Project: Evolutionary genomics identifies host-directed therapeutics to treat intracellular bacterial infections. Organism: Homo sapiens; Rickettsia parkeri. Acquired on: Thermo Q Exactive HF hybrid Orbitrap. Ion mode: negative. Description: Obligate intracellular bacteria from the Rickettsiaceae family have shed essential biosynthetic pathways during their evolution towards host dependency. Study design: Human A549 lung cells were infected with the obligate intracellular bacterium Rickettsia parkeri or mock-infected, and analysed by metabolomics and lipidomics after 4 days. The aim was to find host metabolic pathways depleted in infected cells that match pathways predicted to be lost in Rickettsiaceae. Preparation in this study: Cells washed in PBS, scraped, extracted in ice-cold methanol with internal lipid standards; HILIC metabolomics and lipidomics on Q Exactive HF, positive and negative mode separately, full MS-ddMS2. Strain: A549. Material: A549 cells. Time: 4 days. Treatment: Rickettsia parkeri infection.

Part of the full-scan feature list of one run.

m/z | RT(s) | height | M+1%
228.9789 | 1 | 7.9e5 | -
232.9752 | 2 | 9.0e5 | -
231.9314 | 3 | 2.6e5 | -
259.8161 | 23 | 6.5e5 | -
221.8421 | 23 | 3.5e5 | -
243.9678 | 23 | 2.6e5 | -
220.8138 | 24 | 7.2e5 | -
277.8211 | 24 | 6.8e5 | -
222.8106 | 24 | 2.7e5 | -
226.9780 | 24 | 5.9e5 | -
384.9351 | 24 | 2.6e5 | -
245.1028 | 24 | 1.9e5 | -
227.0920 | 24 | 7.2e5 | -
248.0799 | 24 | 2.1e5 | -
344.0936 | 24 | 2.0e5 | -
257.1392 | 24 | 2.0e5 | -
280.9522 | 25 | 9.1e5 | -
685.9987 | 25 | 8.9e5 | -
294.9515 | 25 | 3.1e5 | -
497.1672 | 25 | 2.2e5 | -
342.9438 | 25 | 2.2e5 | -
282.9481 | 25 | 2.0e5 | -
716.0094 | 25 | 1.9e5 | -
265.1478 | 25 | 1.6e6 | -
311.1686 | 25 | 1.6e6 | -
339.1997 | 25 | 1.4e6 | 21
255.1601 | 25 | 9.5e5 | 23
357.0550 | 25 | 5.1e5 | -
297.1530 | 25 | 4.9e5 | -
239.1285 | 25 | 4.1e5 | -
447.1345 | 25 | 2.7e5 | -
241.2170 | 25 | 2.1e5 | -
243.0619 | 25 | 3.7e5 | -
267.0735 | 25 | 3.3e5 | -
333.1554 | 26 | 1.7e6 | -
262.9759 | 26 | 1.4e6 | -
524.0047 | 26 | 1.3e6 | -
754.9949 | 26 | 1.3e6 | -
836.9994 | 26 | 9.6e5 | -
241.1079 | 26 | 7.0e5 | -
740.9802 | 26 | 6.8e5 | -
419.1923 | 26 | 6.0e5 | -
904.9875 | 26 | 5.1e5 | -
375.1658 | 26 | 4.9e5 | -
822.9841 | 26 | 4.5e5 | -
919.0016 | 26 | 4.1e5 | -
331.2662 | 26 | 2.8e5 | -
273.1344 | 26 | 2.3e5 | -
387.2752 | 26 | 2.3e5 | -
388.9845 | 27 | 9.2e5 | -
301.7956 | 27 | 8.0e5 | -
301.7871 | 27 | 5.1e5 | -
651.5213 | 27 | 3.3e5 | -
229.1441 | 27 | 3.1e5 | -
227.1284 | 27 | 2.1e5 | -
317.1240 | 27 | 1.9e5 | -
242.1759 | 28 | 1.6e6 | 15
283.1548 | 28 | 2.1e5 | -
484.1764 | 28 | 1.8e5 | -
327.1447 | 28 | 4.3e5 | 19
438.1703 | 28 | 2.8e5 | -
239.0670 | 28 | 2.7e5 | -
359.1712 | 28 | 2.1e5 | -
351.2176 | 29 | 5.6e5 | -
374.1757 | 29 | 4.1e5 | -
301.7896 | 29 | 3.7e5 | -
273.9673 | 29 | 3.3e5 | -
257.1029 | 29 | 2.1e5 | -
498.1918 | 29 | 1.9e5 | -
408.1599 | 29 | 1.9e5 | -
353.2334 | 29 | 1.9e5 | -
313.1293 | 29 | 1.8e5 | -
221.1178 | 29 | 5.2e5 | -
239.0916 | 29 | 3.5e5 | -
335.1104 | 29 | 2.2e5 | -
253.1444 | 29 | 2.2e5 | -
437.2390 | 29 | 2.0e5 | -
433.2444 | 29 | 2.0e5 | -
371.1712 | 29 | 1.9e5 | -
375.2024 | 29 | 1.9e5 | -
387.2027 | 29 | 1.8e5 | -
431.2289 | 30 | 2.8e5 | 34
417.2134 | 30 | 2.0e5 | -
447.2237 | 30 | 2.0e5 | -
300.1927 | 30 | 2.0e5 | -
388.1913 | 30 | 1.8e5 | -
363.2026 | 30 | 1.8e5 | -
435.2239 | 30 | 1.7e5 | -
507.2813 | 30 | 1.9e5 | -
257.1757 | 30 | 1.8e5 | -
314.2086 | 30 | 2.3e5 | -
447.1345 | 31 | 3.0e5 | -
316.9678 | 31 | 2.2e5 | -
236.1052 | 32 | 1.0e6 | 13
221.1543 | 32 | 6.2e5 | 18
277.1445 | 32 | 2.2e5 | -
375.1791 | 32 | 2.0e5 | -
269.1760 | 32 | 2.0e5 | -
271.1916 | 32 | 1.9e5 | -
297.9589 | 32 | 2.8e5 | -
311.1865 | 33 | 5.3e5 | 18
229.1806 | 33 | 5.0e5 | 16
223.1336 | 33 | 2.4e5 | -
227.1649 | 33 | 4.2e5 | 14
313.1196 | 33 | 2.4e5 | 23
502.0146 | 33 | 2.0e5 | -
429.0802 | 35 | 9.1e5 | 29
249.1495 | 35 | 4.6e5 | 18
492.0764 | 35 | 1.8e5 | 40
241.1443 | 35 | 2.5e5 | -
365.1183 | 35 | 2.1e5 | -
283.1915 | 35 | 2.0e5 | -
341.9851 | 36 | 7.9e5 | 7
285.2071 | 36 | 3.0e5 | 21
243.1963 | 37 | 6.1e5 | 21
375.2420 | 37 | 4.7e5 | 22
241.1807 | 37 | 3.2e5 | -
453.2588 | 37 | 2.9e5 | -
240.1603 | 37 | 3.3e5 | -
421.2687 | 37 | 2.2e5 | -
445.1870 | 38 | 6.0e5 | 30
275.1655 | 39 | 3.9e5 | -
279.1965 | 40 | 2.6e5 | -
333.1354 | 41 | 1.9e5 | -
255.1965 | 42 | 6.5e5 | 20
350.1255 | 42 | 4.6e5 | 15
347.1509 | 42 | 3.5e5 | -
508.1825 | 42 | 8.0e5 | 22
489.2133 | 42 | 6.8e5 | 28
481.1637 | 42 | 6.5e5 | 38
491.1926 | 42 | 5.5e5 | 30
257.2120 | 42 | 2.6e5 | -
301.7897 | 42 | 2.0e5 | -
402.0061 | 42 | 2.0e5 | -
505.2084 | 42 | 8.4e5 | 26
475.1975 | 42 | 3.8e5 | -
416.0221 | 42 | 2.7e5 | -
233.1544 | 42 | 2.3e5 | 22
281.2124 | 44 | 4.4e5 | 21
562.9574 | 44 | 2.6e5 | -
311.9748 | 45 | 2.6e5 | -
284.2231 | 45 | 2.1e5 | -
465.1685 | 47 | 5.0e5 | 37
472.1978 | 47 | 2.8e5 | 31
492.1879 | 47 | 2.0e5 | 24
489.2133 | 47 | 1.0e6 | 33
475.1974 | 47 | 6.9e5 | 28
271.2279 | 49 | 6.3e5 | 20
619.2897 | 49 | 4.7e5 | 36
393.1719 | 49 | 2.8e5 | 26
313.1644 | 50 | 2.5e5 | 22
396.1461 | 50 | 1.9e5 | -
379.1560 | 50 | 1.8e5 | -
309.1742 | 50 | 7.8e5 | 19
269.2123 | 51 | 5.7e5 | -
343.2279 | 52 | 4.1e5 | 22
235.1701 | 52 | 2.4e5 | 19
295.2278 | 53 | 3.2e5 | -
319.2278 | 56 | 6.5e5 | 22
353.2004 | 56 | 4.5e5 | 18
434.2371 | 56 | 3.1e5 | 28
512.2996 | 57 | 3.7e5 | 32
479.2839 | 58 | 6.2e5 | 28
526.3154 | 58 | 4.7e5 | 26
498.2630 | 58 | 5.5e5 | 26
410.1618 | 60 | 2.1e5 | -
407.1874 | 60 | 2.3e5 | 28
378.1567 | 60 | 2.5e5 | -
397.2264 | 61 | 2.7e5 | -
321.2435 | 61 | 3.5e5 | -
526.3154 | 62 | 4.1e5 | 28
512.2995 | 63 | 3.3e5 | 33
354.1504 | 63 | 4.1e5 | 33
398.1401 | 63 | 2.2e5 | 33
356.2055 | 63 | 1.9e5 | 27
571.2895 | 64 | 3.3e5 | 32
474.2626 | 64 | 5.3e5 | 29
597.3052 | 64 | 4.5e5 | -
345.2434 | 64 | 3.5e5 | 33
522.2840 | 64 | 9.7e5 | 29
662.9517 | 64 | 2.6e5 | -
451.2660 | 66 | 2.4e5 | -
388.1553 | 66 | 5.9e5 | -
394.2625 | 66 | 2.8e5 | -
554.3100 | 67 | 3.9e5 | -
1030.6300 | 68 | 1.3e6 | -
757.5183 | 68 | 7.9e5 | -
670.3342 | 68 | 6.9e5 | -
584.3261 | 68 | 6.4e5 | -
469.2490 | 68 | 1.5e6 | -
604.3309 | 68 | 1.4e6 | -
993.5550 | 68 | 1.1e6 | 97
428.2107 | 68 | 6.5e5 | -
470.2572 | 68 | 1.6e6 | -
608.3263 | 68 | 1.5e6 | -
553.2701 | 68 | 1.3e6 | -
817.5580 | 68 | 7.5e5 | -
1573.9659 | 68 | 7.3e5 | 96
566.3155 | 68 | 5.0e5 | -
1029.6256 | 69 | 1.6e6 | -
485.4837 | 69 | 9.5e5 | -
650.3369 | 69 | 7.1e5 | -
634.3414 | 69 | 6.5e5 | -
635.2738 | 69 | 3.8e5 | -
450.2626 | 69 | 9.8e5 | -
571.2635 | 69 | 6.4e5 | -
233.1542 | 69 | 5.1e5 | -
301.7923 | 70 | 1.6e6 | -
471.2607 | 70 | 6.4e5 | -
649.2892 | 70 | 5.9e5 | -
597.3052 | 70 | 9.0e5 | -
298.2468 | 70 | 5.5e5 | -
602.3470 | 73 | 3.0e5 | 29
588.3312 | 73 | 2.7e5 | 32
623.3209 | 73 | 2.3e5 | 37
539.3189 | 73 | 2.1e5 | -
502.2579 | 74 | 1.8e6 | 28
299.2590 | 74 | 4.1e5 | 21
509.2885 | 74 | 7.6e5 | 32
582.2820 | 74 | 5.4e5 | 29
568.2660 | 74 | 2.3e5 | 32
622.3730 | 75 | 2.3e5 | 40
332.2807 | 75 | 1.8e5 | -
578.3469 | 75 | 3.1e5 | 40
564.3316 | 75 | 2.6e5 | 41
388.2528 | 75 | 8.3e5 | 26
337.2055 | 75 | 3.9e5 | 18
221.1543 | 76 | 6.6e5 | 16
478.2576 | 76 | 1.7e6 | 25
476.2783 | 76 | 6.0e5 | 28
566.3105 | 78 | 7.4e5 | -
323.2591 | 78 | 4.3e5 | 24
580.3263 | 78 | 9.0e5 | 32
567.3137 | 78 | 2.3e5 | 19
250.1447 | 81 | 5.5e5 | 15
225.1856 | 81 | 8.9e5 | 17
634.2770 | 81 | 3.3e5 | 36
526.2942 | 81 | 2.5e5 | -
299.2590 | 82 | 4.6e5 | 23
564.3313 | 82 | 2.3e5 | 33
372.2579 | 82 | 1.9e5 | -
578.3470 | 82 | 2.5e5 | -
630.3422 | 83 | 6.4e5 | 33
616.3264 | 83 | 5.4e5 | 31
381.2317 | 85 | 3.2e5 | 25
1079.5361 | 85 | 2.5e5 | 73
1057.5564 | 85 | 2.3e5 | 86
610.2768 | 85 | 1.3e6 | 27
606.3422 | 85 | 3.2e5 | 36
613.2522 | 85 | 3.0e5 | 35
417.2104 | 85 | 2.2e5 | -
273.1895 | 85 | 2.1e5 | -
586.2325 | 85 | 1.9e5 | -
301.7943 | 85 | 1.8e5 | -
596.2611 | 86 | 6.9e5 | 30
692.2801 | 86 | 2.7e5 | 37
592.3261 | 86 | 2.3e5 | 46
678.2639 | 86 | 1.8e5 | -
557.3206 | 89 | 1.8e5 | -
504.2734 | 89 | 1.3e6 | 31
502.2942 | 89 | 4.7e5 | 28
636.3501 | 89 | 2.8e5 | 40
480.3094 | 89 | 4.6e5 | 23
537.3311 | 89 | 4.6e5 | 30
622.3344 | 89 | 2.7e5 | 44
649.3368 | 89 | 2.3e5 | 41
516.2734 | 92 | 4.4e5 | -
321.2104 | 92 | 1.3e6 | 17
526.2943 | 92 | 6.9e5 | 26
554.2894 | 93 | 5.1e5 | 35
362.2913 | 95 | 1.8e5 | -
376.3068 | 96 | 3.7e5 | -
590.3467 | 96 | 3.0e5 | 41
604.3625 | 97 | 2.2e5 | 46
251.2014 | 97 | 1.1e6 | 16
557.3207 | 97 | 3.2e5 | 31
718.3533 | 97 | 1.8e5 | -
537.3313 | 98 | 1.5e6 | 31
480.3094 | 98 | 1.3e6 | 24
622.3342 | 98 | 7.1e5 | -
636.3501 | 98 | 6.1e5 | 31
530.3023 | 98 | 2.3e5 | 37
552.3097 | 98 | 1.8e5 | -
299.2013 | 99 | 4.4e5 | -
587.4064 | 99 | 2.1e5 | 60
327.2539 | 99 | 1.9e5 | -
563.3467 | 99 | 1.0e6 | 27
648.3501 | 99 | 4.3e5 | 42
583.3371 | 99 | 2.1e5 | -
573.3901 | 99 | 2.0e5 | -
506.3247 | 100 | 8.3e5 | 33
681.3239 | 100 | 3.6e5 | -
534.2814 | 100 | 3.6e5 | 30
632.3574 | 100 | 1.8e5 | -
478.3288 | 100 | 1.7e5 | -
662.3663 | 100 | 3.7e5 | 39
485.3374 | 100 | 3.6e5 | 40
329.2694 | 101 | 4.1e5 | 28
664.4198 | 101 | 3.5e5 | 34
546.2815 | 102 | 3.2e5 | -
530.2889 | 102 | 1.2e6 | 32
560.2971 | 102 | 4.4e5 | 28
301.7883 | 103 | 1.8e5 | -
582.3416 | 103 | 1.0e6 | 26
489.2775 | 103 | 9.5e5 | 34
568.3258 | 103 | 7.4e5 | 27
239.2012 | 103 | 4.1e5 | 20
528.3094 | 105 | 3.5e5 | 36
480.2728 | 106 | 3.0e5 | 21
395.2464 | 106 | 2.0e5 | -
581.3655 | 107 | 7.6e5 | -
506.3250 | 107 | 2.5e5 | -
570.3905 | 107 | 6.6e5 | 37
513.3688 | 107 | 5.8e5 | 29
655.3937 | 107 | 4.3e5 | 26
669.4093 | 107 | 3.4e5 | 32
301.7889 | 107 | 2.9e5 | -
586.3996 | 108 | 3.9e5 | -
339.2900 | 108 | 3.8e5 | 26
590.3809 | 108 | 2.3e5 | 33
648.3491 | 109 | 2.1e5 | -
632.3570 | 109 | 3.5e5 | 34
563.3449 | 109 | 3.1e5 | 40
484.3309 | 109 | 3.0e5 | -
618.3414 | 109 | 2.7e5 | 34
662.3654 | 109 | 1.8e5 | -
580.3054 | 111 | 4.5e5 | 36
463.3279 | 111 | 2.2e5 | -
309.2043 | 111 | 4.8e5 | -
355.2851 | 111 | 2.6e5 | -
391.2076 | 111 | 2.5e5 | -
385.1905 | 111 | 2.1e5 | -
560.2970 | 111 | 3.8e5 | 47
521.3363 | 111 | 3.4e5 | -
358.1510 | 111 | 3.2e5 | -
455.4105 | 111 | 2.6e5 | -
546.2811 | 111 | 2.3e5 | -
559.4762 | 111 | 2.3e5 | -
236.1049 | 111 | 2.3e5 | -
344.1351 | 111 | 2.2e5 | -
298.1295 | 111 | 2.0e5 | -
295.1888 | 111 | 1.8e5 | -
377.1920 | 111 | 1.8e5 | -
485.2819 | 111 | 1.8e5 | -
464.3142 | 112 | 4.8e5 | -
697.3573 | 112 | 2.8e5 | -
620.3548 | 112 | 2.7e5 | -
221.1540 | 112 | 2.6e5 | -
606.3781 | 112 | 2.3e5 | -
505.3751 | 112 | 2.3e5 | -
395.2655 | 112 | 2.2e5 | -
449.3120 | 112 | 2.1e5 | -
592.3630 | 112 | 1.9e5 | -
301.7893 | 112 | 3.6e5 | -
517.3216 | 112 | 2.2e5 | -
598.2770 | 113 | 2.2e5 | -
361.2592 | 113 | 1.9e5 | -
612.2924 | 113 | 4.4e5 | 45
591.3417 | 113 | 2.4e5 | -
594.3413 | 114 | 1.7e6 | 30
416.2835 | 114 | 4.4e5 | -
534.3196 | 114 | 1.8e5 | -
325.2745 | 115 | 3.5e5 | -
521.2604 | 115 | 4.2e5 | 27
600.2898 | 115 | 3.7e5 | -
586.2739 | 115 | 3.1e5 | -
518.2863 | 115 | 1.6e6 | 27
504.2708 | 115 | 7.5e5 | 35
466.3297 | 115 | 7.1e5 | 32
917.6376 | 115 | 3.4e5 | 54
873.5751 | 115 | 3.1e5 | 55
895.5569 | 115 | 2.7e5 | -
494.2414 | 115 | 1.9e5 | -
523.3512 | 116 | 7.0e5 | 29
622.3703 | 116 | 2.7e5 | 44
403.3063 | 116 | 2.3e5 | -
781.9947 | 116 | 2.9e5 | -
801.9846 | 117 | 1.4e6 | 22
799.0098 | 117 | 7.4e5 | 25
784.9941 | 117 | 7.2e5 | 16
479.2821 | 118 | 2.2e5 | -
588.2918 | 118 | 4.3e5 | 23
283.2429 | 118 | 7.5e5 | 20
574.2763 | 118 | 3.0e5 | -
512.2833 | 118 | 2.2e5 | -
409.2352 | 119 | 4.6e5 | 36
395.2199 | 119 | 3.1e5 | -
504.3093 | 119 | 2.1e5 | -
556.3044 | 119 | 1.2e6 | 28
520.3034 | 119 | 2.5e5 | 39
267.2328 | 119 | 2.0e5 | -
411.2749 | 120 | 2.1e5 | -
564.3671 | 122 | 3.3e5 | 44
550.3516 | 123 | 2.8e5 | 36
536.3357 | 124 | 1.9e5 | -
335.2202 | 124 | 3.8e5 | -
354.3011 | 124 | 2.7e5 | 26
585.4922 | 124 | 2.3e5 | 26
417.2232 | 124 | 2.0e5 | -
363.2308 | 125 | 5.6e5 | 22
